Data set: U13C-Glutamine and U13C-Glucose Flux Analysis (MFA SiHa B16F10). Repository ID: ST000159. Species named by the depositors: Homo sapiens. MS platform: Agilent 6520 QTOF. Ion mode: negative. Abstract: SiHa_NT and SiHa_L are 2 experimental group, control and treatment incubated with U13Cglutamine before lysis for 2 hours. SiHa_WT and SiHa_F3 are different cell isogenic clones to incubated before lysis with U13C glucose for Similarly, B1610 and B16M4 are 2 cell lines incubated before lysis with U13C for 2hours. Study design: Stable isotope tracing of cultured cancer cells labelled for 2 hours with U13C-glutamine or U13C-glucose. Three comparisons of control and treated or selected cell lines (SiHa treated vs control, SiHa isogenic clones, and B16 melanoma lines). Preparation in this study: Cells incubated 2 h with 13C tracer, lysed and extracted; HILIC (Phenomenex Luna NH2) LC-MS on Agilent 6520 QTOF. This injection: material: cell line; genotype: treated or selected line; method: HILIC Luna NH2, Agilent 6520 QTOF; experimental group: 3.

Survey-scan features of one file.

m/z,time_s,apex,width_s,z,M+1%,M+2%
134.932,1024,2.1e3,45,-,-,-
412.819,1024,1.5e3,26,-,-,-
354.855,1024,1.5e3,10,-,-,-
448.779,1024,1.2e3,8,-,-,-
145.016,1024,1.1e3,7,-,-,-
230.912,1025,2.8e3,35,-,-,-
346.846,1025,2.4e3,19,-,-,-
275.099,1025,1.6e3,9,-,-,-
388.804,1026,1.7e3,18,-,-,-
177.034,1026,1.4e3,23,-,-,-
232.852,1026,1.4e3,21,-,-,-
446.764,1026,1.3e3,16,-,-,-
247.055,1027,2.6e3,20,-,-,-
368.831,1027,2.0e3,19,-,-,-
390.821,1027,1.7e3,9,-,-,-
354.850,1027,1.4e3,5,-,-,-
229.046,1027,1.2e3,18,-,-,-
428.812,1027,1.1e3,8,-,-,-
332.845,1028,3.0e3,24,-,-,-
328.835,1028,2.6e3,28,-,-,-
290.875,1028,1.9e3,8,-,-,-
293.888,1028,1.3e3,11,-,-,-
466.766,1028,1.2e3,18,-,-,-
348.840,1029,2.0e3,53,-,-,-
384.803,1031,1.2e3,21,-,-,-
310.983,1032,1.6e3,6,-,-,-
155.062,1032,1.3e3,23,-,-,-
177.038,1033,1.5e3,13,-,-,-
332.851,1034,2.2e3,32,-,-,-
410.814,1034,1.4e3,11,-,-,-
386.796,1034,1.2e3,27,-,-,-
192.951,1035,3.3e3,12,-,-,-
176.982,1035,2.7e3,234,-,-,-
117.929,1035,1.7e3,20,-,-,-
412.812,1035,1.2e3,8,-,-,-
159.893,1036,2.0e3,16,-,-,-
285.098,1036,1.6e3,52,-,-,-
310.834,1037,2.6e3,17,-,-,-
254.885,1037,2.1e3,11,-,-,-
177.896,1037,2.0e3,17,-,-,-
255.231,1037,1.1e3,12,-,-,-
156.987,1038,2.8e3,60,-,-,-
214.914,1038,2.3e3,11,-,-,-
310.988,1038,1.9e3,10,-,-,-
368.828,1038,1.6e3,10,-,-,-
229.050,1038,1.2e3,8,-,-,-
271.097,1040,1.7e3,69,-,-,-
310.837,1041,2.4e3,8,-,-,-
396.862,1041,1.5e3,36,-,-,-
157.124,1041,1.2e3,55,-,-,-
120.038,1041,1.1e3,16,-,-,-
1041.041,1042,1.5e3,7,-,-,-
312.858,1042,1.4e3,13,-,-,-
310.898,1043,3.0e3,15,-,-,-
249.020,1044,2.1e3,17,-,-,-
134.935,1044,2.0e3,175,-,-,-
276.858,1045,2.0e3,15,-,-,-
254.958,1045,1.4e3,12,-,-,-
275.105,1045,1.3e3,16,-,-,-
230.910,1046,2.2e3,38,-,-,-
250.868,1046,2.0e3,16,-,-,-
238.860,1046,1.3e3,7,-,-,-
265.147,1047,1.1e3,19,-,-,-
174.059,1048,2.1e3,228,-,-,-
310.889,1049,3.5e3,5,-,-,-
263.012,1050,2.1e3,26,-,-,-
307.082,1052,2.5e3,18,-,-,-
140.938,1052,1.2e3,39,-,-,-
247.048,1052,1.1e3,11,-,-,-
271.096,1053,1.7e3,22,-,-,-
274.879,1054,2.2e3,18,-,-,-
332.858,1054,1.7e3,11,-,-,-
386.790,1054,1.4e3,51,-,-,-
193.054,1054,1.3e3,26,-,-,-
312.865,1054,1.2e3,11,-,-,-
352.851,1055,2.1e3,15,-,-,-
278.852,1055,1.2e3,68,-,-,-
310.838,1056,2.4e3,13,-,-,-
271.880,1056,1.8e3,49,-,-,-
276.856,1056,1.6e3,10,-,-,-
146.029,1056,1.6e3,47,-,-,-
358.801,1056,1.3e3,31,-,-,-
249.018,1058,1.9e3,7,-,-,-
285.047,1059,1.7e3,32,-,-,-
170.894,1059,1.2e3,13,-,-,-
211.077,1059,1.1e3,15,-,-,-
326.841,1060,1.3e3,25,-,-,-
294.883,1061,1.8e3,10,-,-,-
192.952,1062,3.8e3,30,-,-,-
186.974,1062,1.7e3,80,-,-,-
430.799,1062,1.1e3,12,-,-,-
310.898,1063,3.6e3,21,-,-,-
254.959,1063,1.5e3,13,-,-,-
422.089,1064,2.1e3,18,1,27,-
176.928,1064,1.9e3,6,-,-,-
170.892,1064,1.6e3,55,-,-,-
195.911,1064,1.4e3,8,-,-,-
275.109,1064,1.3e3,18,-,-,-
335.904,1065,1.6e3,51,-,-,-
358.805,1065,1.3e3,8,-,-,-
330.900,1066,3.4e3,29,1,19,-
156.986,1066,2.9e3,11,-,-,-
293.890,1066,1.8e3,49,-,-,-
416.268,1067,1.5e3,43,-,-,-
235.181,1067,1.4e3,39,-,-,-
272.091,1067,1.2e3,17,-,-,-
374.776,1067,1.1e3,63,-,-,-
94.981,1068,3.7e3,223,-,-,-
254.957,1068,1.5e3,13,-,-,-
446.760,1068,1.2e3,16,-,-,-
430.810,1068,1.1e3,10,-,-,-
134.971,1069,1.7e3,68,-,-,-
192.066,1070,1.6e3,5,-,-,-
281.039,1070,1.5e3,19,-,-,-
332.849,1070,1.3e3,12,-,-,-
312.839,1070,1.3e3,8,-,-,-
312.977,1070,1.1e3,15,-,-,-
475.301,1070,1.1e3,48,-,-,-
295.986,1071,4.6e3,21,-,-,-
370.846,1071,2.1e3,7,-,-,-
326.835,1071,1.2e3,14,-,-,-
233.045,1071,1.1e3,15,-,-,-
214.913,1072,2.7e3,12,-,-,-
333.940,1072,2.5e3,17,-,-,-
276.856,1072,1.5e3,8,-,-,-
579.027,1074,3.3e3,20,1,23,-
249.014,1074,1.9e3,13,-,-,-
585.047,1074,1.7e3,16,-,-,-
238.864,1074,1.6e3,59,-,-,-
271.097,1076,1.7e3,60,-,-,-
195.909,1076,1.3e3,10,-,-,-
402.994,1077,2.1e3,25,-,-,-
276.858,1077,1.8e3,46,-,-,-
654.938,1077,1.1e3,18,-,-,-
616.983,1078,1.2e3,18,-,-,-
116.026,1078,1.2e3,19,-,-,-
294.992,1079,2.8e3,17,-,-,-
214.912,1079,2.2e3,4,-,-,-
275.012,1079,2.0e3,19,-,-,-
252.863,1079,1.5e3,10,-,-,-
266.929,1079,1.3e3,18,-,-,-
298.005,1079,1.2e3,15,-,-,-
197.039,1080,4.5e3,20,-,-,-
271.881,1080,1.8e3,12,-,-,-
177.038,1080,1.6e3,40,-,-,-
312.973,1080,1.4e3,10,-,-,-
308.076,1080,1.2e3,10,-,-,-
228.976,1081,3.1e3,16,-,-,-
381.986,1081,1.2e3,15,-,-,-
370.865,1083,1.8e3,6,-,-,-
176.927,1083,1.6e3,21,-,-,-
370.806,1083,1.5e3,6,-,-,-
233.987,1083,1.1e3,9,-,-,-
230.982,1084,2.7e3,17,-,-,-
297.000,1084,2.6e3,19,-,-,-
249.015,1084,2.0e3,7,-,-,-
254.959,1084,1.7e3,77,-,-,-
157.123,1084,1.1e3,52,-,-,-
114.019,1085,4.0e3,20,-,-,-
112.012,1085,3.4e3,19,-,-,-
115.022,1085,2.6e3,20,-,-,-
60.995,1085,1.4e3,28,-,-,-
1041.043,1085,1.4e3,6,-,-,-
332.850,1085,1.3e3,9,-,-,-
147.030,1085,1.3e3,20,-,-,-
120.038,1085,1.2e3,17,-,-,-
87.009,1086,1.2e3,16,-,-,-
299.005,1086,1.1e3,7,-,-,-
268.937,1086,1.1e3,12,-,-,-
59.015,1087,4.6e3,233,-,-,-
129.020,1087,3.3e3,20,-,-,-
330.894,1087,2.9e3,12,-,-,-
195.904,1087,1.1e3,7,-,-,-
132.029,1088,1.8e3,20,-,-,-
310.838,1089,2.2e3,21,-,-,-
131.026,1089,2.0e3,22,-,-,-
446.769,1089,1.2e3,6,-,-,-
308.885,1091,2.5e3,13,-,-,-
193.903,1091,1.3e3,90,-,-,-
195.908,1093,1.3e3,7,-,-,-
225.952,1094,4.2e3,19,-,-,-
130.023,1094,2.3e3,16,-,-,-
368.851,1095,1.9e3,18,-,-,-
133.031,1095,1.4e3,26,-,-,-
368.802,1096,1.9e3,33,-,-,-
209.977,1096,1.1e3,16,-,-,-
308.081,1097,1.5e3,13,-,-,-
208.071,1097,1.4e3,250,-,-,-
257.925,1097,1.2e3,81,-,-,-
177.033,1098,1.7e3,34,-,-,-
157.121,1098,1.2e3,10,-,-,-
211.078,1098,1.1e3,22,-,-,-
196.906,1099,2.5e3,18,-,-,-
250.869,1099,2.4e3,112,-,-,-
433.293,1099,1.7e3,128,-,-,-
446.763,1099,1.2e3,10,-,-,-
432.265,1099,1.1e3,56,-,-,-
263.011,1100,2.3e3,48,-,-,-
176.046,1101,2.4e3,6,-,-,-
351.952,1101,1.5e3,5,-,-,-
350.844,1101,1.2e3,9,-,-,-
238.863,1102,1.8e3,81,-,-,-
192.069,1102,1.3e3,114,-,-,-
374.775,1102,1.1e3,66,-,-,-
310.897,1103,4.4e3,23,-,-,-
257.926,1103,1.4e3,6,-,-,-
252.852,1104,1.7e3,9,-,-,-
332.863,1104,1.7e3,18,-,-,-
170.893,1104,1.6e3,53,-,-,-
430.809,1105,1.2e3,11,-,-,-
270.926,1106,4.7e3,27,-,-,-
308.882,1106,2.6e3,20,-,-,-
478.087,1106,1.1e3,23,-,-,-
446.774,1107,1.5e3,7,-,-,-
308.887,1108,2.6e3,9,-,-,-
330.844,1108,2.4e3,59,-,-,-
328.837,1108,1.2e3,23,-,-,-
408.798,1108,1.2e3,10,-,-,-
233.044,1108,1.1e3,8,-,-,-
275.107,1109,1.3e3,67,-,-,-
432.264,1109,1.3e3,34,-,-,-
195.905,1109,1.2e3,15,-,-,-
230.860,1110,4.7e3,185,-,-,-
402.010,1110,3.5e3,19,-,-,-
439.964,1110,1.4e3,21,-,-,-
285.096,1110,1.2e3,12,-,-,-
272.878,1111,4.3e3,8,-,-,-
313.995,1111,3.8e3,33,-,-,-
190.900,1111,2.8e3,173,-,-,-
351.949,1111,1.9e3,27,-,-,-
364.803,1111,1.7e3,175,-,-,-
326.836,1111,1.3e3,18,-,-,-
312.987,1111,1.3e3,55,-,-,-
308.082,1112,1.5e3,7,-,-,-
358.802,1112,1.2e3,63,-,-,-
446.765,1112,1.2e3,4,-,-,-
328.830,1112,1.2e3,42,-,-,-
255.235,1112,1.2e3,31,-,-,-
216.018,1113,1.9e3,30,-,-,-
219.562,1113,1.4e3,13,-,-,-
309.835,1114,1.1e3,12,-,-,-
386.792,1115,1.4e3,23,-,-,-
266.880,1115,1.2e3,105,-,-,-
198.957,1116,1.1e3,14,-,-,-
146.029,1116,1.1e3,50,-,-,-
966.997,1117,2.2e3,5,-,-,-
691.974,1117,1.6e3,7,-,-,-
358.799,1117,1.1e3,23,-,-,-
254.961,1118,1.6e3,9,-,-,-
416.269,1118,1.5e3,80,-,-,-
412.817,1118,1.4e3,48,-,-,-
1030.013,1118,1.2e3,5,-,-,-
254.881,1119,2.0e3,17,-,-,-
252.862,1119,1.9e3,30,-,-,-
312.898,1119,1.3e3,12,-,-,-
475.303,1119,1.1e3,52,-,-,-
440.948,1120,2.3e3,19,-,-,-
308.886,1121,2.6e3,10,-,-,-
249.017,1123,2.3e3,35,-,-,-
310.837,1123,2.3e3,15,-,-,-
286.909,1123,1.4e3,45,-,-,-
430.819,1124,1.5e3,12,-,-,-
408.011,1125,2.6e3,21,1,35,-
464.979,1125,1.3e3,19,-,-,-
429.031,1126,1.4e3,21,-,-,-
346.054,1127,2.4e3,23,-,-,-
448.002,1127,2.3e3,18,-,-,-
271.879,1127,2.1e3,34,-,-,-
157.123,1127,1.2e3,26,-,-,-
254.888,1128,2.0e3,15,-,-,-
285.095,1128,1.3e3,24,-,-,-
211.075,1128,1.1e3,42,-,-,-
193.038,1129,1.3e3,7,-,-,-
150.944,1130,2.8e3,217,-,-,-
468.994,1130,2.7e3,18,1,30,21
503.999,1130,1.9e3,19,-,-,-
501.932,1130,1.6e3,19,-,-,-
272.091,1130,1.2e3,37,-,-,-
177.039,1131,1.5e3,33,-,-,-
465.980,1131,1.5e3,18,1,32,-
446.776,1131,1.2e3,10,-,-,-
230.909,1132,2.1e3,77,-,-,-
276.862,1132,1.5e3,15,-,-,-
260.916,1132,1.4e3,55,-,-,-
134.047,1132,1.4e3,20,-,-,-
326.839,1132,1.2e3,36,-,-,-
294.887,1134,2.8e3,45,-,-,-
250.872,1134,1.5e3,9,-,-,-
332.863,1136,1.6e3,9,-,-,-
368.852,1137,1.6e3,7,-,-,-
156.987,1138,3.1e3,174,-,-,-
196.908,1139,2.4e3,55,-,-,-
255.232,1139,1.3e3,33,-,-,-
461.288,1139,1.1e3,24,-,-,-
370.858,1140,3.3e3,22,1,36,-
193.903,1140,1.6e3,104,-,-,-
195.909,1143,1.1e3,15,-,-,-
447.275,1144,1.3e3,160,-,-,-
176.927,1145,2.0e3,52,-,-,-
368.804,1146,2.5e3,69,-,-,-
449.290,1146,1.6e3,197,-,-,-
328.834,1147,1.2e3,19,-,-,-
252.858,1148,1.5e3,7,-,-,-
368.850,1149,1.9e3,19,-,-,-
332.851,1149,1.7e3,12,-,-,-
276.863,1149,1.4e3,20,-,-,-
235.181,1149,1.1e3,69,-,-,-
254.887,1150,1.8e3,10,-,-,-
490.793,1150,1.2e3,18,-,-,-
1041.037,1151,1.4e3,8,-,-,-
120.039,1151,1.4e3,12,-,-,-
408.804,1151,1.1e3,13,-,-,-
403.556,1152,1.8e3,18,-,-,-
254.960,1153,1.4e3,15,-,-,-
193.905,1153,1.3e3,20,-,-,-
386.796,1153,1.3e3,23,-,-,-
177.040,1153,1.2e3,9,-,-,-
348.837,1154,2.7e3,156,-,-,-
271.097,1154,1.5e3,62,-,-,-
419.088,1154,1.1e3,30,-,-,-
254.883,1156,2.2e3,16,-,-,-
350.848,1156,1.5e3,15,-,-,-
294.890,1159,3.3e3,5,-,-,-
344.023,1159,2.6e3,9,-,-,-
252.860,1159,1.7e3,16,-,-,-
312.896,1159,1.7e3,20,-,-,-
416.269,1159,1.5e3,76,-,-,-
233.044,1159,1.4e3,7,-,-,-
371.869,1159,1.1e3,6,-,-,-
330.899,1160,3.5e3,90,1,25,-
312.840,1160,1.7e3,21,-,-,-
404.558,1161,1.6e3,19,-,-,-
250.867,1161,1.6e3,7,-,-,-
285.098,1161,1.5e3,30,-,-,-
195.904,1161,1.2e3,13,-,-,-
338.988,1162,2.0e3,21,-,-,-
193.045,1162,1.4e3,5,-,-,-
176.924,1162,1.4e3,17,-,-,-
342.002,1163,2.0e3,15,-,-,-
196.994,1163,2.0e3,191,-,-,-
384.965,1163,1.1e3,17,-,-,-
157.124,1163,1.1e3,34,-,-,-
381.969,1164,1.8e3,13,-,-,-
230.907,1164,1.8e3,10,-,-,-
272.090,1164,1.7e3,31,-,-,-
312.982,1164,1.1e3,20,-,-,-
366.991,1165,2.7e3,20,-,-,-
379.951,1165,1.4e3,12,-,-,-
286.825,1166,1.1e3,47,-,-,-
341.998,1167,2.3e3,22,-,-,-
254.886,1167,1.8e3,10,-,-,-
254.957,1167,1.5e3,13,-,-,-
376.941,1167,1.2e3,21,-,-,-
271.930,1168,1.1e3,7,-,-,-
288.906,1169,1.4e3,16,-,-,-
233.061,1170,1.2e3,11,-,-,-
230.910,1171,1.7e3,10,-,-,-
351.951,1171,1.4e3,14,-,-,-
275.106,1171,1.2e3,97,-,-,-
456.829,1171,1.2e3,21,-,-,-
250.871,1172,1.6e3,26,-,-,-
313.995,1172,1.4e3,17,-,-,-
447.030,1173,1.3e3,9,-,-,-
170.891,1173,1.2e3,13,-,-,-
195.034,1174,1.4e3,40,-,-,-
330.845,1175,2.8e3,60,-,-,-
233.047,1175,1.4e3,7,-,-,-
479.974,1175,1.4e3,18,-,-,-
308.882,1176,2.1e3,7,-,-,-
344.028,1176,1.9e3,12,-,-,-
408.807,1176,1.4e3,10,-,-,-
195.910,1176,1.3e3,23,-,-,-
285.099,1176,1.3e3,11,-,-,-
368.855,1177,1.9e3,10,-,-,-
382.551,1177,1.2e3,12,-,-,-
442.016,1178,3.8e3,20,1,15,-
414.870,1178,1.8e3,9,-,-,-
447.034,1178,1.5e3,19,1,35,-
193.051,1178,1.3e3,17,-,-,-
146.030,1178,1.2e3,54,-,-,-
198.955,1178,1.1e3,28,-,-,-
490.794,1179,1.3e3,16,-,-,-
310.837,1180,1.9e3,17,-,-,-
350.847,1181,1.4e3,18,-,-,-
288.906,1181,1.4e3,6,-,-,-
249.019,1182,2.0e3,43,-,-,-
374.852,1182,1.8e3,54,-,-,-
312.839,1184,1.7e3,20,-,-,-
408.814,1184,1.4e3,11,-,-,-
230.908,1185,1.7e3,39,-,-,-
254.889,1185,1.6e3,12,-,-,-
433.294,1186,1.5e3,126,-,-,-
449.287,1186,1.5e3,8,1,34,-
439.878,1186,1.1e3,30,-,-,-
330.899,1187,3.6e3,60,-,-,-
390.516,1187,2.4e3,19,-,-,-
312.986,1187,1.3e3,30,-,-,-
249.869,1187,1.1e3,33,-,-,-
271.880,1188,2.5e3,71,-,-,-
744.082,1188,1.7e3,24,1,33,-
